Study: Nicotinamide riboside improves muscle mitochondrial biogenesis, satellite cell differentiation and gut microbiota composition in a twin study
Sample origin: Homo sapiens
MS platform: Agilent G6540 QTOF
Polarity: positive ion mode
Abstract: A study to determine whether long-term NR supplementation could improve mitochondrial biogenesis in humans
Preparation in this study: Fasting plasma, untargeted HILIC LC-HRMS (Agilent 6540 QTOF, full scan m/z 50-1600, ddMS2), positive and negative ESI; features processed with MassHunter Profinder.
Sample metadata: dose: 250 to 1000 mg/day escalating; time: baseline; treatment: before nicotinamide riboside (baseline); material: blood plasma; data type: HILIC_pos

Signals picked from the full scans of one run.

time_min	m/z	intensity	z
10.29	599.460	3.8e2	-
10.30	227.175	6.9e2	-
10.30	284.294	4.4e2	-
10.30	161.183	4.1e2	-
10.30	135.043	4.0e2	-
10.30	755.627	3.7e2	-
10.30	143.082	3.7e2	-
10.30	289.293	3.6e2	-
10.30	496.419	3.6e2	-
10.31	210.168	4.3e2	-
10.32	238.172	5.9e2	-
10.32	97.968	5.4e2	-
10.32	428.330	4.0e2	-
10.32	115.086	3.9e2	-
10.33	155.082	6.6e2	-
10.33	196.125	5.5e2	-
10.33	408.369	5.1e2	-
10.33	226.162	5.0e2	-
10.33	127.085	4.4e2	-
10.33	327.259	3.9e2	-
10.34	267.181	4.5e2	-
10.34	794.649	4.3e2	-
10.34	110.059	4.1e2	-
10.34	141.101	3.6e2	-
10.34	249.180	3.6e2	-
10.36	311.056	7.0e2	-
10.36	74.096	6.7e2	-
10.36	272.258	4.2e2	-
10.36	197.124	4.1e2	-
10.36	460.242	4.1e2	-
10.37	516.394	6.7e2	-
10.37	300.199	5.2e2	-
10.37	86.096	5.0e2	-
10.37	316.321	4.5e2	-
10.37	188.163	4.1e2	-
10.37	782.649	3.9e2	-
10.37	255.229	3.9e2	-
10.38	296.218	6.8e2	-
10.38	114.091	5.7e2	-
10.38	219.047	5.5e2	-
